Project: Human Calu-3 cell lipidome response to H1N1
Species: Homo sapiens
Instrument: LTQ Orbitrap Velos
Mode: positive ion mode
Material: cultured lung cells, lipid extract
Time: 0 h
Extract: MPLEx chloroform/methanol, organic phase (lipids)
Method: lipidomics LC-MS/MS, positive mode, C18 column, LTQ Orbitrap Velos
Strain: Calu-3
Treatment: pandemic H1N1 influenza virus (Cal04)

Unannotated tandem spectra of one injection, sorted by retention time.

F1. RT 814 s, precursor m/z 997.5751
mz,intensity
375.1554,6
509.2783,57
510.2819,100
511.1174,3
511.2852,59

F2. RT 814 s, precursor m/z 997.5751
mz,intensity
431.2805,5
509.3690,63
510.2952,100
511.2861,75
709.5175,3
767.5725,3
825.1127,4
854.5154,5
884.5380,3
940.6598,16
941.5349,35
979.6830,9
980.7808,4
992.4749,3

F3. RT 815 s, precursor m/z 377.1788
mz,intensity
263.0464,7
264.0499,33
265.0522,43
319.1088,3
320.1124,31
321.1152,100
377.1778,50

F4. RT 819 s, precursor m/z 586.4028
mz,intensity
356.1533,3
369.1754,6
398.3262,7
415.8440,5
468.8795,7
472.3069,4
487.3754,4
516.5306,10
523.4639,7
525.2413,2
526.3508,100
527.4340,48
529.3548,4
530.1220,10
531.2506,17
543.3973,5
545.3616,6
548.3335,5
550.3308,10
551.6440,8
563.3644,7
568.4699,23
569.5431,42
571.0444,7
572.8306,12
577.3110,3

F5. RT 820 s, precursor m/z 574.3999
mz,intensity
193.0749,5
291.1112,6
321.0904,4
386.3699,4
389.3691,4
402.2979,4
403.2274,5
431.1972,11
442.4980,4
464.6621,4
469.8268,7
471.3684,5
481.4537,15
486.5628,5
487.2934,100
497.4085,4
511.5061,5
513.9269,4
515.1472,9
516.4629,6
529.5427,17
544.3157,4
547.2133,15
552.8298,4
555.9173,12
556.7355,24
557.5111,18
565.6171,8

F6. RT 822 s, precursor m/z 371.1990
mz,intensity
133.1759,63
177.0835,39
182.0204,23
215.0992,100
235.1580,31
271.0711,13
310.8596,35
343.0454,95
355.0743,77
369.2437,98

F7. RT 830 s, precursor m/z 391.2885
mz,intensity
130.9796,3
133.0411,2
147.0204,7
148.9902,42
149.0232,77
161.0360,100
167.0007,26
175.0151,4
179.0466,31
241.0621,6
335.0441,24

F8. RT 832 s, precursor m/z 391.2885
mz,intensity
89.0844,8
109.0638,2
133.1449,6
139.0478,6
161.0568,24
179.1821,4
189.0877,9
195.1842,11
241.9552,5
246.9951,6
257.2744,3
267.3327,6
269.2118,3
285.6890,6
331.3407,3
335.1024,100
336.0180,18
346.2094,6
347.6686,5
349.3735,3
350.1021,3
363.2356,4
373.2360,5
374.1079,15
376.3483,10
380.1425,4
381.1277,8

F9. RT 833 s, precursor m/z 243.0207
mz,intensity
98.9543,4
116.9984,3
129.0639,2
146.9599,100
155.1492,3
165.0406,60
173.1463,2
183.0335,2
194.9724,2
199.2455,2
210.9453,9
213.0166,18
215.1824,4
225.0988,24

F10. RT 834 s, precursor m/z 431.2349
mz,intensity
98.9843,100
208.9529,37
210.9501,18
318.9242,3
319.1092,23
320.9193,9
375.1716,77
413.0755,2
431.2342,2

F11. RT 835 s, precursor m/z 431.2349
mz,intensity
208.9817,2
210.9301,3
318.9186,21
320.8628,39
343.0089,3
375.1782,100

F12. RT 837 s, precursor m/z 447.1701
mz,intensity
335.1481,3
391.1041,100
416.6623,3
431.3866,5

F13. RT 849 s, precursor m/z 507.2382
mz,intensity
227.0620,27
239.0441,22
385.4582,41
402.4073,41
423.9780,29
447.9167,20
452.5210,100
457.1469,43
487.1750,46
490.2080,59
492.1278,70
497.2625,97

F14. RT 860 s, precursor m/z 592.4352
mz,intensity
279.0005,3
282.3183,2
309.3013,3
323.3335,4
355.0745,3
363.2940,6
365.2496,5
386.9346,4
413.7816,3
475.4432,7
492.0192,3
506.7222,4
511.1808,8
525.4224,5
533.4460,4
537.1591,6
556.4426,5
560.7953,5
565.8437,9
570.6266,3
574.3613,24
575.3710,20
576.4662,100
577.1285,4

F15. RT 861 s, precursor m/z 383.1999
mz,intensity
163.1936,6
171.1273,22
179.0540,14
181.1848,19
230.2282,16
233.1808,12
241.0981,12
263.2447,16
271.0937,7
322.9128,17
328.0449,25
339.1960,20
340.0372,22
347.2045,6
353.7235,33
365.2867,100
366.4352,44
368.1055,9

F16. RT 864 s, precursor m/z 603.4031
mz,intensity
252.2636,30
265.1113,17
267.3090,42
319.2294,12
337.0114,34
341.3850,27
378.3618,36
379.2943,25
481.3164,19
485.0835,10
486.8507,24
489.2446,14
528.4195,13
545.0297,14
546.2242,100
571.2236,46
573.3973,15
595.2865,63

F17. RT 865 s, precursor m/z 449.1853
mz,intensity
121.0560,14
211.1056,26
221.1475,36
243.0223,87
252.2711,30
329.0803,14
363.9209,12
381.0843,48
393.2038,81
417.5101,18
431.2602,100
443.1856,7

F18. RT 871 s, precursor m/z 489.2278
mz,intensity
207.1878,5
350.0257,5
353.1875,6
356.2946,6
361.3494,4
375.2564,5
376.1175,5
377.1762,7
377.8799,6
401.3362,6
405.0332,4
429.3020,14
430.0175,5
432.2076,29
433.2874,100
434.3887,17
441.1050,6
442.4175,6
443.2115,69
443.9444,8
446.2280,11
452.8815,7
456.1580,6
459.1103,6
470.3713,6
471.0010,5
472.1938,14
489.2221,87

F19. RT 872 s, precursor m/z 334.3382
mz,intensity
119.0856,36
120.0888,46
121.0922,12
212.2370,5
213.2406,16
214.2438,10
334.3377,100

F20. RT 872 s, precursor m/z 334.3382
mz,intensity
119.0452,22
120.0268,46
120.9924,13
212.1701,24
213.1548,100
214.1662,62
215.2539,3
316.1911,19

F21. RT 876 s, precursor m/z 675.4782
mz,intensity
397.2946,50
451.2834,47
525.6056,100
586.3392,90
613.5690,76
615.1352,52
616.1046,46
627.0667,58
630.9244,53
639.6993,35
642.3878,40
671.1674,23

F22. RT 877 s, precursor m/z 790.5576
mz,intensity
201.0906,5
221.1083,6
247.1096,4
421.3260,6
430.3853,3
465.9336,4
473.3220,5
485.2369,4
490.2219,4
524.5271,4
532.5094,3
546.3483,3
590.4339,5
591.3175,22
605.5809,45
617.4169,9
629.2809,3
645.9122,3
670.4037,3
727.0573,4
731.3419,7
734.4036,4
747.1995,3
755.4520,15
772.3385,10
773.5724,100
774.6158,6
776.3381,4

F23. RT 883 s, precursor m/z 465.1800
mz,intensity
331.2274,4
387.1772,63
409.1268,24
433.1496,100
456.7432,2

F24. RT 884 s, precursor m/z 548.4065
mz,intensity
333.1748,22
353.2883,33
435.2595,11
443.2516,15
450.9247,26
452.9507,6
463.3549,7
473.2551,17
492.3548,11
493.0440,22
497.1420,6
503.0168,21
505.0518,15
506.1685,6
512.2500,18
530.5944,100
531.4109,60
537.5833,19
540.2962,47

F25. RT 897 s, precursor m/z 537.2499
mz,intensity
101.0883,5
147.0645,8
149.0447,84
150.0439,24
167.0567,15
184.0726,9
192.1185,8
221.0833,13
223.0649,12
241.0128,7
281.0509,85
282.0505,80
299.0614,95
300.0617,100
339.8839,7
342.0212,11
344.9775,22
345.9756,22
359.0308,11
360.0289,14
415.0338,27
416.0367,83
419.8325,7
424.4120,7
510.2762,7
527.2820,7

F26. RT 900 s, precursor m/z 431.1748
mz,intensity
208.9303,11
211.0323,6
215.0663,3
223.1315,3
243.0430,7
271.2632,4
279.0753,2
318.9199,62
320.0765,4
320.8940,100
321.9323,11
335.2495,10
343.0772,5
375.1637,50
376.2165,7
413.2543,7

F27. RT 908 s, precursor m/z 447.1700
mz,intensity
133.0686,4
141.1255,6
158.9578,3
165.0171,8
177.0752,9
193.0174,3
209.0610,5
215.0462,8
221.1857,4
222.9939,16
240.9576,6
253.1437,4
255.1855,3
258.9527,17
265.1153,5
271.2013,7
279.0655,22
288.9993,3
297.1054,3
335.0601,66
341.2783,4
359.2619,6
391.0740,100
403.4042,3
429.2664,16
431.1921,10
438.9223,3

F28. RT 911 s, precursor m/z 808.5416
mz,intensity
219.0804,29
235.1147,6
247.2047,15
255.0655,6
263.1230,9
273.1578,5
279.0564,7
289.1841,4
291.2578,46
299.1841,12
305.1998,3
307.1071,4
317.2802,12
323.2374,6
335.1388,30
351.2108,7
395.3468,6
441.1897,4
469.3213,3
573.6443,4
579.4562,6
617.6152,4
661.5831,9
705.5233,89
749.5518,9
763.5061,8
790.4302,13
791.5111,100

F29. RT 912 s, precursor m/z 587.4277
mz,intensity
400.3050,14
403.2007,16
411.6696,15
412.2865,16
427.4534,15
435.1682,11
445.4942,15
489.7760,60
501.9928,24
511.1602,26
511.8892,12
524.5024,34
525.2416,44
526.9761,63
527.8400,32
529.4428,60
530.3851,14
531.0679,14
542.4005,12
543.3291,37
544.1904,31
558.9056,19
562.1357,15
569.2228,71
570.3253,100
578.3133,21
579.4716,18
581.2982,21

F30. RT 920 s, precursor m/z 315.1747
mz,intensity
117.0396,100
121.0024,3
193.0310,18
195.0328,8
297.1026,12
